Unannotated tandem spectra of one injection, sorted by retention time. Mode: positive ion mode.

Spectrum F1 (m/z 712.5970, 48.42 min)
(265.2713, 100)
(264.2679, 95)
(266.2744, 30)
(252.2678, 12)
(253.2710, 11)
(283.2818, 10)
(282.2784, 9)
(534.5507, 5)
(532.5367, 4)
(254.2756, 3)
(550.5455, 3)
(285.2977, 3)
(284.2873, 3)
(533.5472, 2)

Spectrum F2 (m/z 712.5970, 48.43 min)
(532.5591, 100)
(265.2142, 47)
(531.5723, 47)
(264.2231, 42)
(550.5449, 36)
(530.5354, 24)
(571.4722, 22)
(549.5935, 17)
(266.2177, 16)
(534.5437, 12)
(533.5267, 9)
(520.6227, 5)
(548.5664, 5)
(285.2917, 3)
(667.5001, 2)
(284.3039, 2)

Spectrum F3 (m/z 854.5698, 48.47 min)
(183.9818, 100)
(795.5438, 62)
(767.4259, 43)
(836.7231, 13)
(794.5421, 11)
(568.4172, 9)
(837.5983, 8)
(671.4883, 8)
(768.3754, 7)
(669.5120, 7)
(626.6189, 6)
(774.6686, 6)
(835.9332, 5)
(604.6735, 5)
(396.3810, 5)
(824.0784, 5)
(494.2199, 5)
(360.0392, 4)
(709.9874, 4)
(629.3800, 3)
(822.6233, 3)
(742.3810, 3)
(670.6912, 3)
(544.5632, 3)
(603.4285, 3)
(734.4000, 3)
(251.0720, 3)
(690.5720, 3)
(633.4711, 3)
(397.2707, 2)
(528.3133, 2)
(809.4701, 2)
(683.2162, 2)
(732.4493, 2)
(600.3931, 2)
(796.2468, 2)

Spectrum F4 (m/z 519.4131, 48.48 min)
(501.5415, 100)
(474.3680, 82)
(473.6946, 40)
(252.2424, 39)
(225.7620, 29)
(503.1138, 26)
(391.2603, 24)
(459.2948, 23)
(151.0883, 23)
(461.3180, 22)
(502.4940, 20)
(446.5090, 18)
(497.8770, 17)
(253.2560, 17)
(475.5723, 15)
(477.3870, 14)
(460.3616, 14)
(427.3620, 13)
(432.2769, 13)
(491.4738, 11)
(220.2675, 11)
(387.1861, 10)
(153.1705, 10)
(393.3539, 10)
(175.0788, 9)
(149.0141, 9)
(278.0250, 8)
(280.9865, 8)
(239.1007, 8)
(412.2347, 8)
(425.3597, 8)
(445.4928, 8)
(220.9761, 7)
(456.5108, 7)
(323.3419, 6)
(462.5321, 6)

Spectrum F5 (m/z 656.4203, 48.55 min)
(499.2381, 100)
(555.3011, 71)
(611.3635, 16)
(443.1756, 5)

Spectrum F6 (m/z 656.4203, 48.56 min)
(611.4400, 100)
(172.1380, 11)
(600.1811, 10)
(638.5043, 9)
(194.0650, 8)
(626.5302, 8)
(303.8729, 7)
(341.7459, 7)
(354.1127, 6)
(624.4153, 5)
(567.7609, 3)
(245.2685, 3)
(173.1148, 3)
(159.9842, 2)

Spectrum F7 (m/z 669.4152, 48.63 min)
(611.5028, 100)
(624.4556, 20)
(651.7901, 15)
(613.4914, 12)
(606.5353, 12)
(648.1429, 9)
(605.3521, 9)
(427.2945, 8)
(339.7021, 7)
(496.1765, 6)
(266.1177, 6)
(592.6227, 6)
(477.4742, 6)
(557.4305, 5)
(300.1727, 4)
(600.6934, 4)
(571.8462, 4)
(397.6849, 4)
(510.0793, 4)
(278.3037, 3)
(363.3067, 3)
(637.4549, 3)
(609.6013, 3)
(652.6295, 3)
(377.1559, 3)
(385.2646, 3)
(379.3247, 3)
(401.2591, 3)
(607.5001, 3)
(535.5308, 3)
(382.4528, 2)
(415.3258, 2)
(148.9859, 2)
(549.5290, 2)
(633.4667, 2)

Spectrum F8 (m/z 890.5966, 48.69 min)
(633.6429, 100)
(653.5293, 97)
(257.9684, 69)
(872.7052, 56)
(705.6639, 55)
(789.5615, 51)
(599.6228, 44)
(652.6353, 44)
(651.5177, 36)
(845.4397, 35)
(832.2819, 32)
(771.6805, 28)
(691.5225, 19)
(792.7369, 16)
(831.0636, 16)
(770.7249, 15)
(650.2167, 14)
(604.8822, 14)
(832.9430, 12)
(803.6858, 11)
(734.5410, 11)
(239.1135, 11)
(309.1809, 10)
(350.3657, 10)
(858.7732, 10)
(562.1517, 10)
(268.1200, 9)
(727.6205, 8)
(636.2938, 8)
(625.6210, 8)
(504.5296, 8)
(704.5997, 8)
(846.6282, 7)
(756.4337, 7)
(707.4167, 7)
(508.2780, 7)

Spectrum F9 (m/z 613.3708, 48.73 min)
(501.2451, 100)
(500.2424, 46)
(557.3076, 26)
(445.1824, 11)
(444.1796, 8)
(556.3052, 5)
(499.2380, 5)
(613.3695, 2)

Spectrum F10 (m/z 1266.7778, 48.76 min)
(1266.7775, 100)
(810.8258, 43)
(615.1506, 36)
(902.9640, 31)
(1213.8068, 27)
(1208.9742, 25)
(1247.9330, 22)
(660.6306, 21)
(1081.8274, 19)
(1248.9567, 18)
(950.9324, 17)
(651.5605, 17)
(1190.9486, 17)
(643.4376, 16)
(1028.7806, 16)
(600.0090, 16)
(541.4255, 15)
(292.0718, 14)
(1234.8425, 12)
(880.7094, 12)
(1232.9476, 12)
(667.4246, 11)
(666.4325, 11)
(996.2996, 11)
(645.4014, 10)
(408.2412, 10)
(616.2114, 10)
(1192.4163, 10)
(656.4794, 10)
(1121.0897, 7)
(1213.0936, 5)

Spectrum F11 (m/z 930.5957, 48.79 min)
(912.6813, 100)
(651.6662, 71)
(832.7053, 32)
(279.0609, 29)
(897.7791, 24)
(353.1000, 19)
(893.7970, 19)
(627.6187, 14)
(543.4110, 14)
(806.6027, 13)
(322.1616, 13)
(870.7247, 12)
(855.6102, 12)
(653.8132, 12)
(871.8081, 12)
(913.7820, 11)
(652.6995, 11)
(314.1718, 11)
(607.5818, 11)
(796.8729, 10)
(238.0386, 10)
(352.0891, 10)
(537.3663, 10)
(321.0006, 9)
(571.5033, 9)
(482.9006, 9)
(672.6554, 9)
(898.7078, 9)
(300.0882, 8)
(791.8126, 8)
(829.7458, 8)
(570.6915, 7)
(222.0773, 7)
(628.6196, 7)
(323.0023, 7)
(324.0789, 6)

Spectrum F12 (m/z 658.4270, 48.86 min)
(501.2451, 100)
(557.3076, 66)
(500.2424, 64)
(556.3048, 22)
(613.3704, 14)
(499.2380, 8)
(445.1823, 5)
(444.1813, 4)

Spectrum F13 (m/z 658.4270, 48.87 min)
(613.4664, 100)
(612.7578, 21)
(614.4065, 4)
(640.5386, 3)
(597.7861, 3)
(282.3063, 2)
(594.3304, 2)

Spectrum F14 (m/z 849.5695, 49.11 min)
(654.6620, 100)
(667.6537, 74)
(578.6180, 61)
(664.5973, 56)
(804.6404, 55)
(651.6359, 29)
(831.6257, 24)
(577.6182, 23)
(666.8175, 17)
(649.5865, 16)
(652.6599, 16)
(832.5992, 15)
(803.8021, 12)
(708.6790, 9)
(815.5275, 9)
(786.8556, 9)
(751.4409, 9)
(682.6002, 8)
(773.6605, 8)
(762.6606, 8)
(183.9408, 8)
(465.2242, 7)
(813.5594, 7)
(720.9689, 7)
(746.5974, 7)
(583.3840, 7)
(789.7379, 6)
(350.1469, 6)
(488.1541, 6)
(646.4288, 6)
(428.4059, 6)
(478.2707, 6)
(653.6367, 5)
(582.1742, 5)
(523.3378, 5)
(223.0877, 5)

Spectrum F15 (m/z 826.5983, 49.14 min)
(808.6661, 100)
(826.6052, 38)
(183.9796, 29)
(689.9369, 23)
(758.8843, 13)
(728.3228, 7)
(493.4833, 6)
(516.3411, 6)
(542.3373, 5)
(641.9425, 3)
(686.3485, 3)
(185.9679, 2)
(806.7173, 2)
(484.3636, 2)

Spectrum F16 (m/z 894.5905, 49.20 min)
(757.4297, 100)
(651.5336, 76)
(184.0725, 20)
(299.9565, 14)
(417.1315, 9)
(91.0537, 6)
(341.3018, 6)
(526.0628, 5)
(714.3275, 5)
(516.9161, 4)
(168.1576, 4)
(505.1881, 4)
(296.9844, 4)
(105.0706, 4)
(512.7307, 4)

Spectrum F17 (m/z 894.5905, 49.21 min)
(836.5795, 100)
(757.5319, 92)
(651.6490, 36)
(758.5748, 19)
(797.7124, 13)
(535.1915, 11)
(753.8079, 9)
(575.4503, 9)
(764.6284, 9)
(801.6168, 8)
(710.4790, 8)
(877.4792, 7)
(850.4686, 6)
(822.8604, 6)
(652.6039, 6)
(712.7072, 5)
(796.5594, 5)
(577.7357, 4)
(566.2144, 4)
(628.6157, 4)
(572.5969, 3)
(876.7416, 3)
(811.6057, 3)
(785.6749, 3)
(774.6296, 3)
(662.3102, 3)
(387.8960, 2)
(837.2401, 2)

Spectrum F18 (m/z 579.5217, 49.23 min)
(266.3186, 100)
(265.2975, 75)
(267.2516, 32)
(149.0827, 31)
(240.2202, 29)
(321.1698, 26)
(239.2734, 24)
(177.1169, 17)
(248.2446, 16)
(181.0753, 15)
(221.2665, 14)
(504.8383, 14)
(151.0679, 13)
(322.2141, 12)
(543.6249, 11)
(522.5424, 10)
(304.1848, 9)
(506.4492, 9)
(150.1670, 8)
(551.3325, 8)
(123.0832, 7)
(505.5507, 7)
(137.1222, 6)
(152.1592, 6)
(216.0496, 6)
(163.1540, 6)
(285.3329, 5)
(561.7708, 5)

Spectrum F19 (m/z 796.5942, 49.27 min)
(579.5241, 100)
(184.0730, 57)
(578.5204, 28)
(577.5198, 16)
(339.2884, 15)
(625.5182, 10)
(95.0854, 10)
(340.2921, 6)
(265.2528, 5)
(109.1008, 4)
(314.2746, 4)
(341.2949, 3)
(313.2710, 3)
(240.2395, 3)
(183.0419, 3)
(266.2536, 3)
(97.1012, 3)
(123.1161, 3)
(135.1174, 3)
(121.1016, 2)
(239.2369, 2)
(110.1041, 2)
(652.5088, 2)

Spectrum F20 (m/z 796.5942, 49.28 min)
(579.5767, 100)
(778.9261, 37)
(578.5682, 19)
(655.7282, 16)
(688.4519, 15)
(659.0927, 14)
(641.5284, 12)
(634.5038, 11)
(625.3193, 9)
(540.3143, 9)
(635.2999, 9)
(337.0192, 9)
(358.0367, 5)
(577.6498, 4)
(532.4398, 4)
(369.1861, 4)
(515.3949, 3)
(184.0248, 3)

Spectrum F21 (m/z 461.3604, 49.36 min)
(443.4033, 100)
(193.9974, 48)
(288.9341, 45)
(401.4088, 24)
(327.3597, 17)
(167.0798, 16)
(136.9862, 10)
(444.3372, 7)
(363.1027, 7)

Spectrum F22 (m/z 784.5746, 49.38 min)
(184.0378, 100)
(766.6305, 23)
(521.4683, 17)
(767.6244, 16)
(516.4045, 14)
(185.0628, 14)
(565.4423, 12)
(748.4485, 12)
(687.6871, 11)
(665.8254, 10)
(503.4481, 10)
(772.2469, 9)
(697.6445, 8)
(181.0679, 8)
(279.2996, 7)
(686.4391, 7)

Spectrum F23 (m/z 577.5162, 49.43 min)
(265.2249, 100)
(239.1599, 52)
(321.2156, 39)
(247.2023, 21)
(503.5030, 21)
(134.9938, 8)
(151.1140, 7)
(149.0299, 6)
(221.1909, 6)
(137.0412, 5)
(165.1199, 5)
(123.0426, 5)
(177.1343, 4)
(121.0399, 4)
(303.2601, 3)
(163.1227, 3)
(297.2486, 2)
(521.5891, 2)
(237.2599, 2)
(179.1430, 2)
(195.1551, 2)

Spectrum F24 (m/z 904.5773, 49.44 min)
(886.3636, 100)
(846.7303, 41)
(888.0603, 30)
(732.8713, 30)
(767.5399, 26)
(886.9963, 18)
(661.2435, 18)
(524.3373, 17)
(734.9985, 16)
(737.6816, 15)
(844.9750, 15)
(696.4601, 12)
(618.2922, 10)
(717.6484, 10)
(350.0983, 8)
(861.6652, 6)

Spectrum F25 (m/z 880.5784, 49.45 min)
(183.9876, 100)
(247.0707, 15)
(352.2856, 13)
(793.6616, 12)
(550.2936, 9)
(714.4686, 8)
(613.3348, 3)

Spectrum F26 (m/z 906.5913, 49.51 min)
(183.9723, 100)
(848.6409, 19)
(721.7570, 14)
(596.3595, 14)
(888.5615, 11)
(847.6415, 7)
(280.0316, 7)
(789.6552, 7)
(889.7378, 6)
(603.6779, 6)
(521.3413, 5)
(874.3745, 5)
(568.5913, 5)
(578.4767, 4)
(651.6957, 4)
(871.7302, 4)
(656.6025, 4)
(642.5160, 4)
(550.2662, 4)
(429.2131, 4)
(652.5876, 4)
(278.9688, 4)
(699.8705, 4)
(757.6327, 3)
(720.6143, 3)
(597.2193, 3)
(653.5367, 3)
(809.7758, 3)
(534.2719, 3)
(802.7257, 3)
(710.2650, 3)
(865.5631, 3)
(628.6107, 3)
(635.6102, 3)
(819.6906, 3)
(685.6455, 3)

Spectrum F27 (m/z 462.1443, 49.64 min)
(360.0280, 100)
(342.0172, 57)
(359.0276, 34)
(149.0446, 28)
(430.0878, 26)
(341.0170, 18)
(150.0430, 9)
(167.0551, 8)
(225.0411, 6)
(197.0203, 6)
(325.9868, 6)
(335.3644, 4)
(155.0510, 4)
(399.4482, 4)
(184.9226, 4)
(150.0136, 4)
(171.8148, 4)
(109.9370, 3)
(243.2548, 3)

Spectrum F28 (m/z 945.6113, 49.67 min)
(760.5287, 100)
(858.4404, 23)
(759.6949, 13)
(319.1879, 11)
(627.6851, 9)
(913.8363, 8)
(927.1372, 7)
(901.4772, 7)
(651.5864, 6)
(742.6763, 5)
(927.7856, 5)
(657.6385, 4)
(656.3550, 4)
(866.9482, 3)
(633.6936, 3)
(652.6360, 3)
(762.7228, 3)
(334.2307, 3)
(653.8490, 2)
(885.6890, 2)
(623.8467, 2)
(664.1626, 2)
(701.6958, 2)
(561.6850, 2)
(750.5436, 2)
(689.5791, 2)
(887.7015, 2)
(323.0626, 2)

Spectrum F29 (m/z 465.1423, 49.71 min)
(362.0254, 100)
(344.0149, 52)
(361.0251, 50)
(432.0848, 30)
(360.0269, 29)
(343.0139, 27)
(342.0147, 20)
(149.0445, 15)
(151.0411, 11)
(150.0436, 7)
(95.0863, 6)
(164.0305, 5)
(244.8353, 5)
(184.0506, 5)
(445.7603, 5)
(121.9115, 4)

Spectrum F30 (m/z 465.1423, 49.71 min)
(448.2509, 100)
(447.4681, 20)
(393.7369, 10)
(429.4364, 4)
(338.1916, 3)
(451.2194, 3)
(446.1644, 2)
(419.9852, 2)

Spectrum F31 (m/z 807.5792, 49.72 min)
(184.0353, 100)
(185.0719, 30)
(503.2776, 29)
(657.0219, 25)
(709.7523, 19)
(651.8474, 18)
(789.5309, 18)
(310.2303, 15)
(449.0604, 14)
(363.4392, 12)
(671.0282, 9)
(791.5323, 9)
(666.9764, 7)
(670.3286, 3)

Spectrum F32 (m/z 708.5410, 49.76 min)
(184.0051, 100)
(185.0266, 31)
(186.0137, 13)

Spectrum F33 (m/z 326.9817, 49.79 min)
(326.9833, 100)
(310.9620, 1)
(311.9584, 1)

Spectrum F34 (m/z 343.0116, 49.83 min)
(343.0146, 100)
(326.9831, 36)
(325.9860, 15)
(95.0854, 2)
(109.1008, 1)
(91.0574, 1)
(97.1010, 1)
(286.2820, 1)
(96.0888, 1)
(110.1039, 1)

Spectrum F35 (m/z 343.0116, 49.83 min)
(326.9921, 100)
(326.0297, 35)
(328.0944, 15)
(286.2632, 5)
(285.2253, 4)
(98.0739, 3)
(223.2008, 2)

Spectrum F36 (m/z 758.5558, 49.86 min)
(184.0307, 100)
(660.5901, 26)
(186.1398, 25)
(492.8750, 24)
(740.6759, 22)
(508.2721, 19)
(380.0754, 17)
(728.7313, 16)
(185.1121, 15)
(671.9570, 15)

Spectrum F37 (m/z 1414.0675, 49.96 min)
(707.5688, 100)
(706.5968, 86)
(708.5706, 21)
(721.5818, 15)
(720.5856, 13)
(890.6510, 6)
(1354.0674, 4)
(889.6202, 4)
(722.5413, 3)
(891.6348, 2)

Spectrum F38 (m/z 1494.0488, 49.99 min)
(706.5729, 100)
(478.3088, 40)
(1403.7241, 33)
(788.5053, 28)
(1475.0182, 26)
(998.5939, 23)
(1476.3253, 22)
(1334.0415, 20)
(1473.5702, 19)
(1456.7162, 17)
(975.5504, 16)
(1025.5601, 15)
(787.4718, 14)
(973.6284, 13)
(868.5442, 11)
(757.8936, 11)
(1459.0522, 11)
(730.6833, 10)
(704.6877, 9)
(1476.9775, 4)

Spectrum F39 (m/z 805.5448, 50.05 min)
(707.6577, 100)
(539.3372, 64)
(720.2800, 45)
(448.4073, 35)
(490.5097, 33)
(746.9247, 29)
(545.6641, 27)
(523.3475, 26)
(267.2252, 25)
(199.1761, 25)
(385.1879, 24)
(521.3190, 18)
(787.8523, 18)
(668.7759, 13)
(777.8386, 12)
(555.6022, 8)

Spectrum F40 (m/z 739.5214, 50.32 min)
(410.3447, 100)
(721.4919, 92)
(710.6450, 89)
(695.7632, 66)
(694.5973, 62)
(712.6041, 59)
(711.7452, 57)
(294.0900, 48)
(329.1688, 48)
(696.8909, 43)
(454.3062, 41)
(370.2183, 38)
(335.7381, 34)
(428.2650, 34)
(455.2662, 32)
(471.4918, 32)
(684.4292, 31)
(653.5961, 30)
(585.6084, 28)
(562.5282, 28)
(693.0464, 27)
(385.3741, 26)
(577.5775, 26)
(409.3260, 22)
(599.4949, 21)
(558.4225, 21)
(551.5742, 20)
(368.9179, 18)
(682.6096, 18)
(432.3705, 17)
(598.4736, 17)
(550.3561, 16)
(693.6749, 15)
(343.2745, 15)
(472.3401, 14)
(400.2809, 14)

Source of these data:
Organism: Mus musculus
Instrument: LTQ Orbitrap Velos
Preparation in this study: MPLEx chloroform/methanol extraction of homogenized cortex, lipid phase analysed by reversed-phase LC-MS/MS (C18 HSS T3 150 mm column), positive mode, LTQ Orbitrap Velos.
Sample: material: brain cortex; method: LC-MS/MS lipidomics, positive mode, C18 150 mm; treatment: West Nile virus E218A mutant; extract: MPLEx chloroform/methanol, lipid phase; time: 2 days; strain: C57BL/6J
Study: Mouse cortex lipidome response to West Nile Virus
